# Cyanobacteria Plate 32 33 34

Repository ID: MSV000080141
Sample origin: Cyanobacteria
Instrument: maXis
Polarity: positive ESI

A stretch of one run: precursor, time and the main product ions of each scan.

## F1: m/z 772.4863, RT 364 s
M/Z, relative abundance
184.0721, 0.13
768.5446, 0.09
772.4877, 1.00

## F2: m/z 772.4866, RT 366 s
M/Z, relative abundance
769.5347, 0.12
772.4880, 1.00

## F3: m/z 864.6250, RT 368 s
M/Z, relative abundance
133.0850, 0.74
134.0891, 0.13
177.1131, 0.18
178.1131, 0.06
440.3819, 0.09
459.2703, 0.06
679.4076, 0.19
680.4139, 0.07
860.5405, 0.29
861.5402, 0.09
864.6216, 1.00

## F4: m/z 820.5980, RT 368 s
M/Z, relative abundance
131.0684, 0.03
133.0867, 0.25
175.0954, 0.04
177.1120, 0.09
184.0715, 0.11
380.3150, 0.05
381.3209, 0.04
417.1863, 0.04
439.3932, 0.03
635.3896, 0.10
636.3884, 0.04
651.3235, 0.04
816.5149, 0.15
817.5121, 0.23
818.5217, 0.06
820.5973, 1.00

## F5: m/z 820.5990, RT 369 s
M/Z, relative abundance
133.0859, 0.22
134.0909, 0.04
175.1004, 0.04
177.1116, 0.06
184.0737, 0.14
221.1319, 0.03
380.3134, 0.04
439.3824, 0.04
553.2604, 0.04
635.3885, 0.11
636.3843, 0.05
816.5156, 0.06
817.5199, 0.03
820.5964, 1.00

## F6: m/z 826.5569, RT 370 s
M/Z, relative abundance
265.2524, 0.07
381.3266, 0.06
822.5992, 0.07
823.6052, 0.10
824.6044, 0.06
826.5576, 1.00

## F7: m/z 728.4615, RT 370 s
M/Z, relative abundance
690.2682, 0.03
724.4995, 0.05
728.4628, 1.00

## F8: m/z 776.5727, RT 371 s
M/Z, relative abundance
131.0726, 0.03
133.0855, 0.19
134.0865, 0.03
177.1115, 0.07
184.0733, 0.06
221.1383, 0.03
265.1646, 0.02
380.3192, 0.03
383.1971, 0.02
547.3295, 0.02
591.3588, 0.11
592.3633, 0.06
759.5377, 0.03
760.5492, 0.02
772.4951, 0.08
773.4844, 0.04
774.4835, 0.03
776.5734, 1.00

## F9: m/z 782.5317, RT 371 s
M/Z, relative abundance
116.0756, 0.03
778.5762, 0.09
779.5713, 0.08
782.5331, 1.00

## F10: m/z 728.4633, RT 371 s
M/Z, relative abundance
133.0858, 0.11
177.1124, 0.12
184.0748, 0.06
380.3129, 0.05
383.2023, 0.06
547.3298, 0.17
641.3541, 0.04
712.5280, 0.08
713.5284, 0.05
724.5202, 0.04
725.3502, 0.05
725.5160, 0.05
728.4626, 1.00

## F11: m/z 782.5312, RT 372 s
M/Z, relative abundance
380.3197, 0.10
778.5846, 0.09
782.5312, 1.00

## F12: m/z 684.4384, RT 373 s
M/Z, relative abundance
133.0863, 0.06
199.0928, 0.03
287.1430, 0.04
380.3126, 0.04
503.3059, 0.11
555.1892, 0.05
680.4798, 0.03
681.4661, 0.03
684.4385, 1.00

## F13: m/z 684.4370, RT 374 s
M/Z, relative abundance
133.0869, 0.18
177.1151, 0.24
326.2715, 0.11
344.2829, 0.31
388.2423, 0.05
400.2372, 0.05
459.2696, 0.06
503.3073, 1.00
504.3119, 0.08
519.2288, 0.10
671.4974, 0.15
681.4393, 0.06
684.4346, 0.70

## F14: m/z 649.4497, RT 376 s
M/Z, relative abundance
133.0845, 0.03
184.0723, 0.04
268.0468, 0.01
380.3138, 0.01
628.4791, 0.01
642.8635, 0.01
645.4923, 0.02
646.4996, 0.05
646.6329, 0.01
647.3353, 0.01
647.4525, 0.02
647.4982, 0.03
649.4507, 1.00

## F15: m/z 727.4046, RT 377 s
M/Z, relative abundance
184.0759, 0.03
247.2080, 0.03
380.3154, 0.03
385.1736, 0.02
547.3220, 0.03
611.3306, 0.03
723.5152, 0.06
724.5055, 0.04
725.5189, 0.03
727.4050, 1.00

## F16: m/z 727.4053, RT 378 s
M/Z, relative abundance
105.0713, 0.09
184.0746, 0.07
381.3288, 0.06
385.2183, 0.08
398.3302, 0.06
481.2537, 0.07
641.3519, 0.05
648.3821, 0.05
724.5054, 0.08
727.4068, 1.00

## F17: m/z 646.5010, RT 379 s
M/Z, relative abundance
133.0849, 0.18
177.1130, 0.04
184.0710, 0.04
221.1328, 0.04
223.1513, 0.04
366.2559, 0.05
371.2196, 0.06
415.2588, 0.06
432.1750, 0.04
459.2798, 0.63
460.2831, 0.17
627.4724, 0.06
643.9994, 0.04
644.2816, 0.04
644.4932, 1.00
644.5859, 0.05
646.5046, 0.07

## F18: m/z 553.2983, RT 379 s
M/Z, relative abundance
265.1377, 0.01
311.1454, 0.01
337.1382, 0.01
371.2234, 0.03
379.2101, 0.02
380.3267, 0.01
381.2212, 0.01
424.2562, 0.01
425.2130, 0.02
465.2451, 0.01
550.3995, 0.01
551.3531, 0.14
553.2972, 1.00

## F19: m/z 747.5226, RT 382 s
M/Z, relative abundance
177.1142, 0.07
207.1077, 0.05
247.1008, 0.07
266.1761, 0.08
639.4801, 0.07
640.4824, 0.08
671.5038, 0.44
672.5148, 0.18
673.5063, 0.05
715.4948, 0.10
716.4993, 0.06
727.4081, 0.06
745.4429, 0.05
747.5229, 1.00

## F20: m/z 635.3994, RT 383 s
M/Z, relative abundance
97.0994, 0.06
139.1108, 0.14
167.1282, 0.05
211.2047, 0.17
221.1395, 0.09
231.1581, 0.69
232.1661, 0.17
284.9463, 0.08
285.2410, 0.82
286.2463, 0.29
287.2436, 0.07
313.2724, 0.07
441.3567, 1.00
442.3572, 0.50
443.3643, 0.12
617.4031, 0.07
633.3235, 0.06

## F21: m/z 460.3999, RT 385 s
M/Z, relative abundance
315.1779, 0.07
441.3214, 0.06
460.3996, 1.00

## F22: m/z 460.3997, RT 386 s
M/Z, relative abundance
144.1001, 0.02
162.1097, 0.03
236.1481, 0.03
441.3191, 0.02
457.3635, 0.03
458.3083, 0.02
460.3991, 1.00

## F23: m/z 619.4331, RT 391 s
M/Z, relative abundance
160.1086, 0.16
269.9446, 0.16
285.9516, 0.12
331.9458, 0.19
333.9516, 0.19
351.9597, 0.26
373.9648, 0.26
393.9690, 0.36
413.9764, 0.15
415.9782, 0.12
475.9929, 0.23
477.9894, 0.22
511.3078, 0.12
540.0068, 0.31
605.4135, 0.12
616.3531, 0.16
617.4286, 0.14
619.4354, 1.00

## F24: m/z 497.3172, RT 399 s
M/Z, relative abundance
133.0844, 0.19
144.0752, 0.09
166.0881, 0.15
177.1126, 0.25
185.0728, 0.09
199.1261, 0.10
210.1160, 0.18
221.1381, 0.18
232.1297, 0.20
243.1545, 0.09
254.1392, 0.08
373.2049, 0.09
395.2258, 0.62
395.7275, 0.27
406.2502, 0.19
494.3046, 0.09
494.8363, 0.18
497.3181, 1.00

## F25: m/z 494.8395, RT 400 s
M/Z, relative abundance
133.0869, 0.30
144.0791, 0.13
166.0916, 0.18
177.1122, 0.28
179.1126, 0.14
188.1032, 0.31
199.1272, 0.14
210.1165, 0.13
217.1019, 0.15
221.1356, 0.24
232.1267, 0.19
276.1550, 0.15
298.1671, 0.13
384.2360, 0.31
384.7393, 0.14
392.7472, 0.33
395.2247, 1.00
395.7285, 0.39

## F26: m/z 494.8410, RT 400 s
M/Z, relative abundance
102.0667, 0.13
133.0859, 0.21
166.0909, 0.09
177.1117, 0.19
188.1028, 0.13
221.1382, 0.10
232.1277, 0.18
254.1399, 0.19
384.2365, 0.15
384.7384, 0.08
385.2394, 0.09
392.7512, 0.17
393.7536, 0.12
395.2264, 1.00
395.7273, 0.42
396.2310, 0.12
493.1931, 0.12
494.8389, 0.14

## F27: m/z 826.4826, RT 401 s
M/Z, relative abundance
103.0214, 0.08
115.0717, 0.10
121.0302, 0.04
133.0849, 0.12
147.0463, 0.53
184.0709, 0.05
191.0755, 0.06
221.0832, 0.14
235.0988, 0.06
239.0961, 0.15
240.0911, 0.05
588.3161, 0.04
629.3574, 0.18
630.3559, 0.10
809.4994, 0.05
810.4478, 0.05
824.5722, 0.06
826.4831, 1.00

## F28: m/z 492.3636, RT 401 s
M/Z, relative abundance
133.0850, 0.31
144.0764, 0.16
177.1114, 0.37
188.1030, 0.26
199.1242, 0.11
221.1405, 0.13
232.1283, 0.17
254.1419, 0.26
351.2092, 0.11
362.2185, 0.12
384.2354, 0.43
384.7372, 0.19
385.2397, 0.10
392.7476, 0.46
393.2493, 0.19
395.2249, 1.00
395.7267, 0.31
481.2661, 0.12

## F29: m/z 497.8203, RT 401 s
M/Z, relative abundance
102.0662, 0.15
133.0866, 0.35
134.0874, 0.11
136.0720, 0.13
177.1121, 0.26
188.1028, 0.18
199.1275, 0.12
210.1178, 0.22
232.1292, 0.19
265.1639, 0.12
276.1559, 0.28
395.2274, 1.00
395.7252, 0.75
396.2254, 0.43
495.3470, 0.15
495.3918, 0.13
495.8415, 0.11
497.8216, 0.56

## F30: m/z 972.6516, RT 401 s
M/Z, relative abundance
133.0843, 0.10
177.1113, 0.05
967.6967, 0.04
968.7035, 0.05
969.6898, 0.06
972.6545, 1.00
